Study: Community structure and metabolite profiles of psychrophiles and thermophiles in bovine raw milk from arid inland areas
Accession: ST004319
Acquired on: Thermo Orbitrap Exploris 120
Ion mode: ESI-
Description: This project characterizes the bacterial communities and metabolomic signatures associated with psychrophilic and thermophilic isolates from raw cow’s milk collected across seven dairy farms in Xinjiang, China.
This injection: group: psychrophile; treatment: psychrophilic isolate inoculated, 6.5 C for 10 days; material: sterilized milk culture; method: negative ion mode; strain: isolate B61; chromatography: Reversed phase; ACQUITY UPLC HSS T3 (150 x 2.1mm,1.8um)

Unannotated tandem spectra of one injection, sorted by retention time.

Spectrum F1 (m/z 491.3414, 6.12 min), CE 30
433.2641:100 434.2672:12

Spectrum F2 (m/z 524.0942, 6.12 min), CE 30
61.9885:100 391.2352:60 392.2375:17 469.2118:5

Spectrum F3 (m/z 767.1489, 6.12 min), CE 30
277.2187:28 283.2653:63 303.2341:100 353.3438:68 441.0536:44 461.0606:28 503.0502:42 541.0848:32 599.0464:44 713.1282:29

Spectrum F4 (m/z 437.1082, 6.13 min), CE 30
116.9288:5 269.0344:100 270.0366:10 401.1332:7

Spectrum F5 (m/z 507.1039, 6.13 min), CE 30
329.0006:6 347.0110:5 461.0987:100 462.0995:12

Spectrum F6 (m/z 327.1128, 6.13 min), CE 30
68.0621:89 69.7981:83 196.5580:96 218.7702:100

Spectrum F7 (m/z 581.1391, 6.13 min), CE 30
67.1884:57 74.9084:58 131.9350:71 229.4643:71 246.5575:62 355.0774:100

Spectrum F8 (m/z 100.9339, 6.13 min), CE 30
73.0297:1 100.9339:100

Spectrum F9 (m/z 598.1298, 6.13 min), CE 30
102.6515:100 153.6111:90 458.3961:93 551.3162:95

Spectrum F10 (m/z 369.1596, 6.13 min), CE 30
53.9635:70 223.0311:85 323.3316:100 324.3049:94

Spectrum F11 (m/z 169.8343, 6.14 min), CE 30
125.0249:25 131.1697:8 132.8687:33 132.8808:5 134.8656:100 169.8340:44

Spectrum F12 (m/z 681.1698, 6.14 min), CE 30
295.2133:58 375.0882:61 415.0957:55 435.1021:87 475.1133:100 485.8528:51 495.1197:91

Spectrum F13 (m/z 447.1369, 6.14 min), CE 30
269.0343:100 270.0352:7 401.1335:4

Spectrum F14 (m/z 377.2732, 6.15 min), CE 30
66.0103:89 72.9794:100 228.1981:91

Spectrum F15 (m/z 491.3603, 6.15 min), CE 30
433.2645:100 434.2639:12

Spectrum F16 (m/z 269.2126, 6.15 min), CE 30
251.0239:3 269.2136:100

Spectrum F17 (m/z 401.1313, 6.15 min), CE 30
251.0237:6 269.0342:100 270.0351:7

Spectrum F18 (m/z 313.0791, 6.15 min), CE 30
74.9911:7 91.0223:100 297.0476:5

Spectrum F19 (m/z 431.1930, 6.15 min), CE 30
84.8775:6 162.9160:11 178.9113:26 413.1830:12 431.1939:100

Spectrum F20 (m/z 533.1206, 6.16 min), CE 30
89.0491:74 90.8843:85 201.0425:100

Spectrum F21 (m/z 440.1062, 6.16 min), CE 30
62.8968:36 80.8778:35 113.0198:32 156.0380:34 198.2329:45 212.1422:47 269.0351:100 270.0355:76 271.0346:72 376.3868:37

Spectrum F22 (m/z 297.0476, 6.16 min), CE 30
93.0014:1 149.0099:17 264.9851:16 265.9856:1 281.0161:28 282.0168:2 282.9937:3 297.0477:100

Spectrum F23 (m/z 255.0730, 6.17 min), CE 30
149.0274:94 181.0259:100

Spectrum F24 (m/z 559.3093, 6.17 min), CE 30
160.1483:88 187.7950:74 199.7020:74 315.8971:100

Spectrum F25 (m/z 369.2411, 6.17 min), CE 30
61.8961:52 82.0732:64 168.9898:86 319.9250:58 323.3349:100

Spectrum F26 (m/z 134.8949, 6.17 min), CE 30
134.0475:1 134.8662:6 134.8950:100 134.9159:1 134.9221:1 134.9396:1

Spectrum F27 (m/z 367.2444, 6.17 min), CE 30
57.9671:94 101.8746:83 183.8838:82 187.8669:94 263.1570:100

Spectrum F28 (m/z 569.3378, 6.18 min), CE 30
391.2349:100 392.2366:11 523.3340:5

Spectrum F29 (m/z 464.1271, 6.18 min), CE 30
61.9885:100 405.2325:8

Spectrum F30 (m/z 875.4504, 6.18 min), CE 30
361.2246:6 491.2700:6 590.3370:6 607.3624:31 608.3652:23 609.3660:6 836.4739:52 837.4761:100 838.4796:43 839.4852:19

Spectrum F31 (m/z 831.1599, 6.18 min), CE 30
168.0437:21 279.2334:100 280.2370:13 281.2491:47 282.2531:6 283.2647:40 284.2672:5 508.3424:6 771.6407:76

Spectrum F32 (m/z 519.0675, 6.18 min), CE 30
64.3164:67 66.2502:64 109.7317:72 122.4330:67 267.5235:67 277.3905:76 341.0757:100 491.6492:84

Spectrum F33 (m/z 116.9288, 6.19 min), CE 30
99.9260:2 116.9288:100

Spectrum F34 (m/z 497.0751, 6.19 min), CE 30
152.9422:9 232.8618:8 333.1320:8 461.0997:100

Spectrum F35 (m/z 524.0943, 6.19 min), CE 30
61.9885:100 391.2352:81 391.2874:4 392.2383:21

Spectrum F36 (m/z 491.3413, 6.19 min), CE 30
403.2639:4 433.2642:100 434.2654:10

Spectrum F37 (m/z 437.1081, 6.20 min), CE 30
269.0342:100 270.0359:7 401.1313:8

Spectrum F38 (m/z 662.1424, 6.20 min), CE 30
175.0412:42 219.8955:27 511.1701:100 512.1737:37 587.4321:45

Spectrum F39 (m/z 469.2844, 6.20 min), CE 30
52.1410:1 52.1437:4 96.9600:3 270.6124:1 469.2852:100

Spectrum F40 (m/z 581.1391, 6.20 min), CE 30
116.9291:56 117.9294:21 315.0637:32 324.7725:19 335.0714:39 355.0750:100 375.0834:64 395.0903:34 415.0941:31 435.1047:28

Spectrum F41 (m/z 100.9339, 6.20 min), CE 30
73.0296:1 100.9339:100

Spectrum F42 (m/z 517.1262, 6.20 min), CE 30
112.9853:24 347.0125:100 349.0076:32 511.9832:29

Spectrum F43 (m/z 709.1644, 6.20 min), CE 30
274.8834:48 388.9677:63 423.0842:37 443.0912:75 463.0956:100 483.0994:50 503.1083:66 523.1165:86 541.2598:40 583.3047:39

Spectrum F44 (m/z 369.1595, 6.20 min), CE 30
168.9905:68 209.0669:16 218.9853:14 251.8716:14 299.6895:15 323.1554:38 323.3330:100

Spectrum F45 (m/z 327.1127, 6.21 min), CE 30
83.3951:100 83.6045:90 89.6877:93 141.3142:96 279.9619:94

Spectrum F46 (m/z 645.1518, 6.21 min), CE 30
299.0497:18 319.0567:24 339.0618:44 359.0679:37 379.0758:36 399.0810:100 419.0887:37 439.0997:21 459.1020:19 479.1092:59

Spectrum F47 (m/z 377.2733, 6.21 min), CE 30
69.1559:94 84.2546:89 119.6299:85 136.3960:96 181.8221:100

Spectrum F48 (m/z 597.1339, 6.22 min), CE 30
103.0403:48 116.9293:65 287.0306:100 307.0353:69 371.0740:33 391.0793:54 411.0829:32 431.0909:73 469.2146:32 551.3087:89

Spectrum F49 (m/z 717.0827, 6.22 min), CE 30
116.9287:89 117.9300:7 255.2341:36 266.0266:8 281.2485:100 282.2522:20 680.6285:8 688.8040:8

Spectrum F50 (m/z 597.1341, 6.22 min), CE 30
103.0400:100 162.1443:93 287.0314:88 291.1874:76 354.0774:73

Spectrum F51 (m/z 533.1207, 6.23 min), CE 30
155.8816:59 201.0419:100 271.2278:52 469.2144:62

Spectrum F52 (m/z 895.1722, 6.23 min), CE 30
469.0476:68 489.0536:71 509.0624:98 529.0685:98 549.0738:90 569.0795:70 589.0854:75 609.0928:87 629.0989:100 649.1026:97

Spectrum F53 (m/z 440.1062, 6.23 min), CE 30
71.0146:35 269.0356:100 270.0369:51 271.0324:56 332.3967:32

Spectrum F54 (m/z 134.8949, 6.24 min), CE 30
134.0476:1 134.8662:5 134.8950:100 134.9159:1 134.9221:1 134.9400:1

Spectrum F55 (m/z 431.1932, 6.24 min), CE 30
162.9164:10 176.0802:4 177.9034:12 178.9117:25 349.8668:5 413.1807:15 431.1935:100

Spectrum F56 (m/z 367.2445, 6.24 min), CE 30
165.8355:86 194.0420:100

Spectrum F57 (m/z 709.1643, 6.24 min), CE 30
363.0623:54 383.0697:62 403.0768:73 423.0828:49 443.0876:100 444.0930:55 463.0980:60 464.0977:36 523.1155:98 524.1170:60

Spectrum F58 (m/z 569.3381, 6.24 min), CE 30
391.2346:100 392.2372:11 523.3394:4

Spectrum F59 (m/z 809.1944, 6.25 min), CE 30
100.9340:31 241.0111:40 279.2354:26 331.2643:40 443.0885:36 463.0948:39 483.1025:25 503.1043:25 563.1339:39 583.1379:100

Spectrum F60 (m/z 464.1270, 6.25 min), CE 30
61.9885:100 405.2338:10 406.2325:4

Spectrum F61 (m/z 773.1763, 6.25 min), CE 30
168.0435:5 281.2491:100 282.2524:5 283.2642:16 309.2814:6 447.0831:6 467.0914:5 487.0955:6 507.1056:6 567.1252:10

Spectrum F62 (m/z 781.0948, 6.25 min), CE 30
99.9260:6 116.9288:100 117.9296:5 331.2658:4

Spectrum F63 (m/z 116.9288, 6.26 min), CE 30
99.9260:2 116.9289:100

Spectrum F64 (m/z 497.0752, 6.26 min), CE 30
148.9985:8 274.8826:9 369.4298:10 461.0994:100 462.1066:8

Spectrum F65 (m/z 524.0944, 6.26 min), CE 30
61.9885:99 241.1329:4 390.9695:4 391.2349:100 392.2366:33 469.2123:6

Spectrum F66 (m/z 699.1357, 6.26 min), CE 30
77.9015:31 78.9592:27 103.8774:27 117.9779:28 130.0508:27 146.0646:24 152.9965:86 279.2326:62 281.2503:100 283.2654:78

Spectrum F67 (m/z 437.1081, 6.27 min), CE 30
78.9594:5 152.9962:25 269.0343:100 269.0715:4 270.0355:9 401.1313:7

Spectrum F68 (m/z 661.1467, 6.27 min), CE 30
175.0408:35 255.2354:35 311.0329:30 331.0386:34 435.0804:21 475.0974:27 495.1085:29 511.1652:100 529.1835:24 587.4317:48

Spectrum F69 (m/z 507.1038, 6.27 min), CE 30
329.0019:6 461.0987:100 462.0991:15

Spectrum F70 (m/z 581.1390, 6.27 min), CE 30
116.9290:100 295.0563:22 315.0640:20 355.0733:67 375.0819:38 395.0867:25 415.0952:26 435.1020:23 534.1420:24 535.1385:28

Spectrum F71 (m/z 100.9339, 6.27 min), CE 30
73.0298:1 100.9339:100

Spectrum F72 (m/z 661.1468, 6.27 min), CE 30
103.0408:35 175.0408:65 241.2184:60 331.0360:50 351.0437:35 395.0705:32 495.1047:30 511.1703:100 512.1700:38 587.4299:81

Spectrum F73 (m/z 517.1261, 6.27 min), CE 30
70.9505:31 76.1088:28 112.9864:51 133.8939:31 185.8636:29 272.9767:28 288.2109:33 347.0122:100 348.0126:48 384.1239:47

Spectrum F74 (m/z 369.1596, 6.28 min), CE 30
69.0585:14 96.9260:14 101.9370:14 149.1974:14 168.9897:73 209.0673:25 323.1559:59 323.3326:100 353.1973:17

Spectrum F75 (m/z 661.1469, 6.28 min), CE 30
103.0407:41 175.0405:49 331.0374:46 332.0457:29 351.0458:28 475.0940:31 511.1710:100 512.1673:45 569.4246:35 587.4333:49

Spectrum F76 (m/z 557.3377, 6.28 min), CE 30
61.9277:5 79.9955:2 96.9599:2 117.1009:1 557.3376:100

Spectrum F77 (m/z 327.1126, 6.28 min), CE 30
56.6168:85 112.1168:100 113.2050:90 180.1526:85 186.5196:82 193.7501:85

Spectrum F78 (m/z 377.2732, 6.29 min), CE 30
52.7931:92 56.3164:90 57.0079:86 59.8718:84 152.8535:100 314.3769:93

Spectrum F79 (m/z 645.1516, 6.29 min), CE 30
339.0629:49 359.0710:65 379.0750:50 399.0822:100 419.0910:78 439.0985:31 459.1025:45 479.1103:80 512.1639:29 627.5225:54

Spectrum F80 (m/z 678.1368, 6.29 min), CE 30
84.9702:100 137.9963:96 444.7339:96 470.9991:90

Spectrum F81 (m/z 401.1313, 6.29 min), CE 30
251.0237:5 269.0342:100 270.0352:7

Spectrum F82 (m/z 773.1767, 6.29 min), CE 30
281.2491:100 282.2520:23 447.0801:10 467.0887:10 468.0930:9 487.0951:10 488.0981:10 507.1034:10 567.1222:14 568.1266:10

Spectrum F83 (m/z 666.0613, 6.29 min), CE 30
74.0033:2 74.0085:5 87.0299:1 218.7680:1 297.2441:1 367.2993:1 620.0608:1 636.0594:1 666.0612:100

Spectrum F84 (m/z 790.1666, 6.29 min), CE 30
116.9290:82 122.0670:31 144.8457:28 152.9966:45 180.0662:30 255.2328:49 281.2499:100 284.2679:37

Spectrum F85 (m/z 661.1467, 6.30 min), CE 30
103.0404:42 175.0405:59 331.0365:55 415.0801:30 475.0960:45 495.1007:33 511.1682:100 512.1748:40 569.4199:35 587.4333:89

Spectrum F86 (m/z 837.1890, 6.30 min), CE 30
283.2645:30 471.0847:56 491.0894:74 511.1007:72 531.1054:100 551.1102:81 571.1130:52 611.1282:91 631.1346:73 786.6620:64

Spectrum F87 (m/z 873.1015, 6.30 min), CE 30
100.9341:100 144.9241:28 168.0441:18 281.2492:15 627.1380:27 647.1407:19 705.5021:13 812.6783:21 813.6650:15 836.4751:28

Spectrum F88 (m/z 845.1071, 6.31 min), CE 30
99.9260:5 116.9289:100 117.9288:6 168.0435:16 279.2337:7 784.6404:4 785.6559:67

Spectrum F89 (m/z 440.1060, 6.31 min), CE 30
57.9814:33 66.9555:36 180.8195:34 269.0355:100 270.0383:50 271.0339:58 299.1314:34 361.2801:43

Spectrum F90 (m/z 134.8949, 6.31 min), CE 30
134.0477:1 134.8678:4 134.8950:100 134.9157:1 134.9222:1 134.9391:1

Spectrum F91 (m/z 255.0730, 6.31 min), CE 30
72.9923:100 84.0653:97

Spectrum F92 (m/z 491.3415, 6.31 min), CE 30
433.2641:100 434.2638:14

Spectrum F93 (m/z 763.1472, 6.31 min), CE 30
96.9700:100 116.9291:42 141.1354:37 255.2330:59 548.0245:37 627.5295:38

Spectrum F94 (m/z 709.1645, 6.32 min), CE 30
363.0639:31 383.0695:52 388.9685:31 403.0756:62 423.0833:83 443.0889:98 463.0951:81 483.1028:40 503.1094:37 523.1138:100

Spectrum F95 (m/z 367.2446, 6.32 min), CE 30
71.3857:79 73.8435:85 78.3667:85 80.4644:100 165.5083:90 211.5100:88

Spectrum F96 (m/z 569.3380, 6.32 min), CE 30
391.2350:100 392.2350:10 523.3328:4

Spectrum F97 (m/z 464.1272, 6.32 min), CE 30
61.9885:100 405.2324:13 406.2346:7

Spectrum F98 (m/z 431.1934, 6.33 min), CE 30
126.0759:7 162.9168:19 178.9113:28 315.1707:6 413.1832:15 431.1932:100

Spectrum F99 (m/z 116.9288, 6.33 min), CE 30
99.9259:2 116.9288:100

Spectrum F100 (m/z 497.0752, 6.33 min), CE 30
141.1806:10 274.8812:12 312.9903:10 461.0983:100 462.0985:14
